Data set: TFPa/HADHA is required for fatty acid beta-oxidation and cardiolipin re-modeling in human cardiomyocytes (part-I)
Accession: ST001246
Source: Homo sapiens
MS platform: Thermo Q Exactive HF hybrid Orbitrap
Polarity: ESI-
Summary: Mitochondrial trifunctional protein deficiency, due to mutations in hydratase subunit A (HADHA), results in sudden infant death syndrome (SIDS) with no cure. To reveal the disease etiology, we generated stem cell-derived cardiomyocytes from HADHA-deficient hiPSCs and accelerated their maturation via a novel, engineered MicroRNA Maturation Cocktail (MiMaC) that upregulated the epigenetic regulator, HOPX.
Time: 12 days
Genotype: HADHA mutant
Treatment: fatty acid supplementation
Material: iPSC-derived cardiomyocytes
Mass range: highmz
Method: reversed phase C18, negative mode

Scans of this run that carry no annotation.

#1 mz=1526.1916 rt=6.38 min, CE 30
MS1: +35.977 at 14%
Mz 331.2646 Int 100
Mz 304.2428 Int 89
Mz 778.5760 Int 76
Mz 711.1499 Int 28
Mz 465.4142 Int 20
Mz 71.2148 Int 19
Mz 345.6459 Int 18
Mz 124.1905 Int 18
Mz 76.2178 Int 18
Mz 107.6431 Int 16
Mz 247.5165 Int 16

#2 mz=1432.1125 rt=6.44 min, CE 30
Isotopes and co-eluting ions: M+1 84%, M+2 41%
Mz 255.2336 Int 100
Mz 309.2805 Int 95
Mz 702.5414 Int 47
Mz 728.5648 Int 43
Mz 304.2641 Int 33
Mz 281.2484 Int 21
Mz 304.2238 Int 21
Mz 1047.5076 Int 13
Mz 477.8548 Int 13
Mz 143.0491 Int 12
Mz 185.8553 Int 11
Mz 1330.8262 Int 11
Mz 304.0821 Int 11

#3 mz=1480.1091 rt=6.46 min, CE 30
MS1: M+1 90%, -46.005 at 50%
Mz 281.2472 Int 100
Mz 309.2795 Int 69
Mz 728.5603 Int 40
Mz 304.2635 Int 18
Mz 304.2274 Int 16
Mz 711.1631 Int 10
Mz 1014.0162 Int 10
Mz 121.0476 Int 8
Mz 148.8270 Int 8
Mz 75.9673 Int 7

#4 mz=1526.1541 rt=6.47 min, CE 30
Mz 333.2802 Int 100
Mz 304.2448 Int 66
Mz 281.2485 Int 61
Mz 283.2641 Int 41
Mz 797.5940 Int 23
Mz 334.2836 Int 21
Mz 728.5569 Int 18
Mz 796.5851 Int 17
Mz 1103.3042 Int 17
Mz 282.2531 Int 17
Mz 711.1940 Int 15
Mz 729.5543 Int 14
Mz 905.1886 Int 14
Mz 574.5498 Int 12
Mz 266.5927 Int 12
Mz 1249.3877 Int 12
Mz 250.6906 Int 11
Mz 443.6079 Int 11
Mz 140.3924 Int 10
Mz 78.9579 Int 10
Mz 232.2198 Int 9
Mz 84.9422 Int 9

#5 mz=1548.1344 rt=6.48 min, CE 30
Mz 281.2486 Int 100
Mz 333.2807 Int 74
Mz 304.2599 Int 27
Mz 283.2657 Int 22
Mz 1032.7881 Int 12
Mz 496.5308 Int 11
Mz 711.3015 Int 10
Mz 185.5914 Int 9
Mz 164.8267 Int 9
Mz 610.0228 Int 8

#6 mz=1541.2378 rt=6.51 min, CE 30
Mz 281.2485 Int 100
Mz 304.2337 Int 33
Mz 282.2527 Int 32
Mz 729.5546 Int 25
Mz 728.5527 Int 21
Mz 713.5270 Int 9
Mz 1399.2354 Int 7
Mz 756.1375 Int 7
Mz 1319.2281 Int 6
Mz 1361.1050 Int 6
Mz 700.9709 Int 6
Mz 445.5576 Int 6
Mz 102.8139 Int 6
Mz 211.1461 Int 5
Mz 217.6981 Int 5
Mz 106.0766 Int 5

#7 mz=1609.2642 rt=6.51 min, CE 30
Mz 333.2799 Int 100
Mz 283.2638 Int 62
Mz 334.2841 Int 37
Mz 304.2590 Int 30
Mz 797.5868 Int 27
Mz 796.5898 Int 12
Mz 1292.1084 Int 9
Mz 1205.9316 Int 7
Mz 771.8477 Int 7
Mz 304.2229 Int 7
Mz 181.0066 Int 7
Mz 75.7616 Int 7
Mz 126.2386 Int 6

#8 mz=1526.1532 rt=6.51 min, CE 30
Mz 333.2796 Int 100
Mz 281.2491 Int 100
Mz 796.5833 Int 50
Mz 283.2643 Int 46
Mz 728.5583 Int 39
Mz 304.2283 Int 17
Mz 712.8287 Int 11
Mz 669.2450 Int 9
Mz 297.4420 Int 8
Mz 140.5897 Int 7
Mz 101.9179 Int 7
Mz 139.5502 Int 7
Mz 227.6196 Int 7

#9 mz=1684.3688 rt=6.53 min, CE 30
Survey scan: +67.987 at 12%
Mz 78.9577 Int 100
Mz 797.6574 Int 99
Mz 798.6613 Int 97
Mz 168.0424 Int 59
Mz 304.2422 Int 28
Mz 891.7786 Int 8
Mz 659.6604 Int 8
Mz 627.7846 Int 7
Mz 96.5920 Int 7
Mz 467.8474 Int 6
Mz 124.3668 Int 5
Mz 128.8504 Int 5
Mz 107.6864 Int 5
Mz 130.6022 Int 5

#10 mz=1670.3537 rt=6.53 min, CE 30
Mz 797.6554 Int 100
Mz 798.6627 Int 91
Mz 168.0422 Int 60
Mz 78.9577 Int 54
Mz 304.2582 Int 41
Mz 714.1691 Int 14
Mz 175.4382 Int 12
Mz 1402.2714 Int 12
Mz 91.6673 Int 10

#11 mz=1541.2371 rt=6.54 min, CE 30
Mz 281.2481 Int 100
Mz 728.5649 Int 47
Mz 304.2522 Int 18
Mz 309.2810 Int 13
Mz 713.9923 Int 7
Mz 281.2799 Int 5
Mz 78.9580 Int 5

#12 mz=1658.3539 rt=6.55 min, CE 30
Mz 78.9577 Int 100
Mz 168.0424 Int 84
Mz 797.6502 Int 66
Mz 772.6418 Int 65
Mz 304.2569 Int 60
Mz 771.6395 Int 56
Mz 798.6523 Int 27
Mz 304.2212 Int 22
Mz 1166.1459 Int 20
Mz 71.0511 Int 19
Mz 146.3411 Int 17
Mz 866.8933 Int 17
Mz 86.8047 Int 15
Mz 141.2669 Int 15
Mz 101.1312 Int 15
Mz 224.1793 Int 15

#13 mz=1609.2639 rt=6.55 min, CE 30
Mz 333.2798 Int 100
Mz 283.2636 Int 52
Mz 334.2835 Int 26
Mz 304.2423 Int 25
Mz 796.5863 Int 16
Mz 797.5779 Int 8
Mz 78.9577 Int 5
Mz 1413.1156 Int 5
Mz 160.7971 Int 5
Mz 87.7349 Int 4
Mz 73.8924 Int 4
Mz 128.9154 Int 4
Mz 137.3029 Int 4

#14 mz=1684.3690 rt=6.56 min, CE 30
Mz 78.9577 Int 100
Mz 797.6547 Int 94
Mz 798.6569 Int 90
Mz 168.0422 Int 80
Mz 304.2456 Int 16
Mz 714.0206 Int 5

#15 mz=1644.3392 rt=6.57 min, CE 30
Mz 304.2626 Int 100
Mz 78.9579 Int 78
Mz 168.0429 Int 46
Mz 798.6578 Int 33
Mz 713.2091 Int 31
Mz 587.6796 Int 26
Mz 772.6359 Int 24
Mz 1282.3464 Int 23
Mz 534.4210 Int 23
Mz 153.5448 Int 21
Mz 183.0824 Int 21
Mz 136.1838 Int 19
Mz 133.1680 Int 19

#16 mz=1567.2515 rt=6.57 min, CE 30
Mz 335.2954 Int 100
Mz 304.2488 Int 52
Mz 754.5756 Int 50
Mz 307.2649 Int 41
Mz 711.1646 Int 15
Mz 309.2814 Int 14
Mz 901.0768 Int 11
Mz 281.4738 Int 10
Mz 296.2378 Int 9

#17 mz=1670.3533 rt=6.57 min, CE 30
Mz 797.6561 Int 100
Mz 798.6584 Int 90
Mz 168.0419 Int 58
Mz 78.9576 Int 38
Mz 304.2368 Int 27
Mz 714.0586 Int 7
Mz 632.2917 Int 6
Mz 1094.9246 Int 6
Mz 152.5570 Int 6
Mz 117.0213 Int 5
Mz 450.4365 Int 5
Mz 237.9921 Int 5
Mz 141.4714 Int 5
Mz 101.7291 Int 5
Mz 363.8529 Int 5
Mz 141.2963 Int 5
Mz 109.3960 Int 5

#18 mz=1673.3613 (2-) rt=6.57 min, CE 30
Mz 304.2549 Int 100
Mz 798.6409 Int 56
Mz 711.2170 Int 30
Mz 797.6474 Int 30
Mz 3028.2798 Int 26
Mz 2293.1494 Int 22
Mz 168.0415 Int 22
Mz 310.0566 Int 21
Mz 76.9096 Int 20
Mz 371.7538 Int 20
Mz 275.6456 Int 19
Mz 290.0550 Int 19
Mz 79.8621 Int 18
Mz 95.6711 Int 17

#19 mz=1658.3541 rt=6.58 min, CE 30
Mz 78.9578 Int 100
Mz 168.0423 Int 91
Mz 771.6364 Int 73
Mz 797.6570 Int 72
Mz 798.6591 Int 63
Mz 772.6434 Int 60
Mz 304.2457 Int 33
Mz 770.1268 Int 6
Mz 295.2169 Int 5
Mz 239.6197 Int 5
Mz 74.0479 Int 5

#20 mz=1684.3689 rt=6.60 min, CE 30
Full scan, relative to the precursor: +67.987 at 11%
Mz 798.6610 Int 100
Mz 797.6556 Int 87
Mz 78.9577 Int 57
Mz 168.0421 Int 54
Mz 304.2321 Int 28
Mz 1674.8068 Int 7
Mz 1105.8947 Int 7
Mz 227.9808 Int 7
Mz 1084.4382 Int 7
Mz 834.9722 Int 6
Mz 200.0681 Int 6
Mz 726.0759 Int 6
Mz 248.8018 Int 6
Mz 212.2471 Int 6
Mz 87.6941 Int 6
Mz 562.5047 Int 6

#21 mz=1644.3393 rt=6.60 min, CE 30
Mz 304.2586 Int 100
Mz 78.9579 Int 34
Mz 168.0422 Int 33
Mz 797.6585 Int 26
Mz 798.6594 Int 25
Mz 713.8840 Int 24
Mz 689.8472 Int 23
Mz 304.2198 Int 22
Mz 169.8609 Int 21
Mz 120.9155 Int 19
Mz 166.9074 Int 18
Mz 98.3693 Int 18
Mz 86.7223 Int 18
Mz 85.1746 Int 17

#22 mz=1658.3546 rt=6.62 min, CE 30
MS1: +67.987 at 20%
Mz 304.2513 Int 100
Mz 168.0426 Int 69
Mz 797.6539 Int 39
Mz 78.9578 Int 36
Mz 771.6278 Int 28
Mz 798.6597 Int 26
Mz 700.0731 Int 20
Mz 454.7936 Int 18
Mz 428.3290 Int 17
Mz 495.3200 Int 17
Mz 77.4031 Int 17
Mz 725.9081 Int 17

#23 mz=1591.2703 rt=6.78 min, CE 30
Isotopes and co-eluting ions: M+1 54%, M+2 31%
Mz 333.2797 Int 100
Mz 780.5892 Int 47
Mz 334.2848 Int 36
Mz 304.2657 Int 17
Mz 781.5928 Int 15
Mz 304.2264 Int 15
Mz 713.1650 Int 12
Mz 713.0405 Int 9
Mz 388.4469 Int 8
Mz 692.7757 Int 8
Mz 74.9989 Int 8
Mz 93.6571 Int 7
Mz 949.1719 Int 7
Mz 425.0638 Int 7
Mz 169.1617 Int 7
Mz 76.1791 Int 6

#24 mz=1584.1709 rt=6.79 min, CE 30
Mz 333.2794 Int 100
Mz 304.2253 Int 24
Mz 304.2658 Int 17
Mz 447.8805 Int 9
Mz 781.5906 Int 8
Mz 794.0938 Int 8
Mz 313.3487 Int 7
Mz 165.6673 Int 7
Mz 109.3454 Int 7
Mz 79.6998 Int 6

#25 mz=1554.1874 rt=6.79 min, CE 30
Mz 333.2799 Int 100
Mz 304.2359 Int 94
Mz 309.2788 Int 41
Mz 773.5951 Int 36
Mz 781.5983 Int 35
Mz 711.2103 Int 33
Mz 1471.1831 Int 29
Mz 241.7555 Int 27
Mz 304.2685 Int 26

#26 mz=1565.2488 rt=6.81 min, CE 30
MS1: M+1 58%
Mz 333.2800 Int 100
Mz 334.2843 Int 56
Mz 781.5963 Int 37
Mz 780.5892 Int 29
Mz 304.2321 Int 19
Mz 1084.4423 Int 7
Mz 281.8876 Int 5
Mz 966.1869 Int 5
Mz 900.2407 Int 5
Mz 154.1121 Int 5
Mz 78.9582 Int 5
Mz 112.4637 Int 4

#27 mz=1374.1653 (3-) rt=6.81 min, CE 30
Mz 333.2800 Int 100
Mz 780.5862 Int 67
Mz 304.2397 Int 66
Mz 3502.5144 Int 23
Mz 248.9790 Int 19
Mz 3902.2927 Int 19
Mz 3208.4670 Int 18
Mz 1000.0347 Int 17
Mz 155.9717 Int 17
Mz 711.2220 Int 16
Mz 123.7446 Int 16
Mz 100.2805 Int 16
Mz 198.7614 Int 15
Mz 135.9773 Int 14

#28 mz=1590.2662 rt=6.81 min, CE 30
Mz 333.2802 Int 100
Mz 781.5962 Int 32
Mz 334.2837 Int 30
Mz 780.5935 Int 28
Mz 464.3151 Int 7
Mz 304.2645 Int 5

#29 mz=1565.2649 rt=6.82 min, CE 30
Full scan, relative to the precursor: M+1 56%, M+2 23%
Mz 333.2797 Int 100
Mz 334.2833 Int 26
Mz 781.5971 Int 25
Mz 780.5952 Int 22
Mz 304.2583 Int 14
Mz 464.3155 Int 5

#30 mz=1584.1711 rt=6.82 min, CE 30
Mz 333.2787 Int 100
Mz 304.2539 Int 46
Mz 334.2828 Int 41
Mz 713.1961 Int 13
Mz 781.5851 Int 13
Mz 780.5957 Int 11
Mz 105.2505 Int 9
Mz 390.0070 Int 9
Mz 141.3296 Int 9
Mz 98.0623 Int 8
Mz 148.2144 Int 8
Mz 347.9206 Int 8
Mz 108.6930 Int 8
Mz 78.9841 Int 7

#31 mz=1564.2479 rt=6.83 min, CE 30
Mz 333.2801 Int 100
Mz 780.5923 Int 41
Mz 334.2827 Int 12
Mz 304.2362 Int 11
Mz 464.3142 Int 10
Mz 781.5945 Int 6

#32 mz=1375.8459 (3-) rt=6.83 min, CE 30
Mz 304.2390 Int 100
Mz 711.1722 Int 28
Mz 2858.1814 Int 27
Mz 3557.6309 Int 27
Mz 333.2790 Int 26
Mz 3158.3398 Int 25
Mz 2717.5642 Int 25
Mz 2423.8311 Int 23
Mz 1337.8350 Int 23
Mz 248.8786 Int 22
Mz 264.9967 Int 22
Mz 252.7246 Int 21
Mz 1074.6327 Int 20
Mz 179.9193 Int 20
Mz 372.9864 Int 19
Mz 73.4888 Int 19
Mz 304.2744 Int 19

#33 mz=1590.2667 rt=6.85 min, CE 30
Mz 333.2808 Int 100
Mz 304.2402 Int 33
Mz 334.2838 Int 28
Mz 780.5925 Int 27
Mz 781.5877 Int 22
Mz 713.1205 Int 10
Mz 406.9297 Int 8
Mz 180.2259 Int 7
Mz 93.6772 Int 7
Mz 243.4529 Int 6
Mz 80.2858 Int 6
Mz 70.1256 Int 6

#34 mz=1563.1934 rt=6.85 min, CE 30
Mz 333.2810 Int 100
Mz 334.2837 Int 44
Mz 304.2644 Int 25
Mz 780.5862 Int 19
Mz 711.1844 Int 13
Mz 1374.6621 Int 11
Mz 781.5803 Int 11
Mz 1425.4158 Int 9
Mz 229.3970 Int 9
Mz 138.6472 Int 9
Mz 86.3444 Int 9
Mz 80.7172 Int 9
Mz 97.0665 Int 9
Mz 132.3633 Int 8
Mz 119.9245 Int 8
Mz 170.4690 Int 8

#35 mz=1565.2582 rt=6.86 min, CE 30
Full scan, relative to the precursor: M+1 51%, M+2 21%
Mz 333.2798 Int 100
Mz 780.5875 Int 40
Mz 304.2318 Int 35
Mz 334.2843 Int 33
Mz 781.6055 Int 29
Mz 373.7951 Int 10
Mz 343.3201 Int 9
Mz 662.1074 Int 9
Mz 711.3801 Int 9
Mz 80.8536 Int 8
Mz 207.4555 Int 8

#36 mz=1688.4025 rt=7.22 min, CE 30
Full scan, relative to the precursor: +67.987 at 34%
Mz 799.6714 Int 100
Mz 800.6762 Int 96
Mz 168.0423 Int 55
Mz 78.9577 Int 55
Mz 304.2336 Int 30
Mz 304.2725 Int 13
Mz 711.2245 Int 9
Mz 618.2538 Int 9
Mz 1074.4059 Int 7
Mz 150.6281 Int 7
Mz 84.9842 Int 6
Mz 73.0792 Int 6

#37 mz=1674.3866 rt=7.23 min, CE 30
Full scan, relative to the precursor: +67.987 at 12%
Mz 800.6749 Int 100
Mz 799.6745 Int 96
Mz 78.9577 Int 68
Mz 304.2461 Int 45
Mz 168.0429 Int 21
Mz 217.6770 Int 8
Mz 77.4760 Int 8

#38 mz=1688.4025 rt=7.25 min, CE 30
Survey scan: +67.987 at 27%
Mz 799.6727 Int 100
Mz 800.6783 Int 76
Mz 78.9579 Int 59
Mz 168.0426 Int 52
Mz 304.2300 Int 17
Mz 711.2358 Int 9
Mz 488.4974 Int 7
Mz 799.5256 Int 7
Mz 167.1147 Int 6
Mz 243.2360 Int 6
Mz 1100.8701 Int 6
Mz 145.3038 Int 6
Mz 91.6666 Int 6
Mz 152.8957 Int 6
Mz 1432.0103 Int 6
Mz 267.7362 Int 6
Mz 70.6184 Int 5
Mz 167.2346 Int 5
Mz 120.2922 Int 5
Mz 88.6306 Int 5
Mz 88.1010 Int 5

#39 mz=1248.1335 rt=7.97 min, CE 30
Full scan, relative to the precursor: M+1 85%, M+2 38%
Mz 283.2640 Int 100
Mz 304.2578 Int 6

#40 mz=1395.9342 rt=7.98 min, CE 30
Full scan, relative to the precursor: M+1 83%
Mz 253.2171 Int 100
Mz 279.2337 Int 87
Mz 152.9942 Int 60
Mz 78.9577 Int 41
Mz 304.2582 Int 37
Mz 669.4496 Int 16
Mz 389.2129 Int 12
Mz 1395.9249 Int 10
Mz 742.9288 Int 10
Mz 799.7770 Int 10
Mz 523.6355 Int 9
Mz 272.0707 Int 9
Mz 183.8534 Int 9
Mz 146.9668 Int 8
Mz 678.1468 Int 8
Mz 259.2589 Int 8
Mz 395.3798 Int 8
Mz 177.8260 Int 8
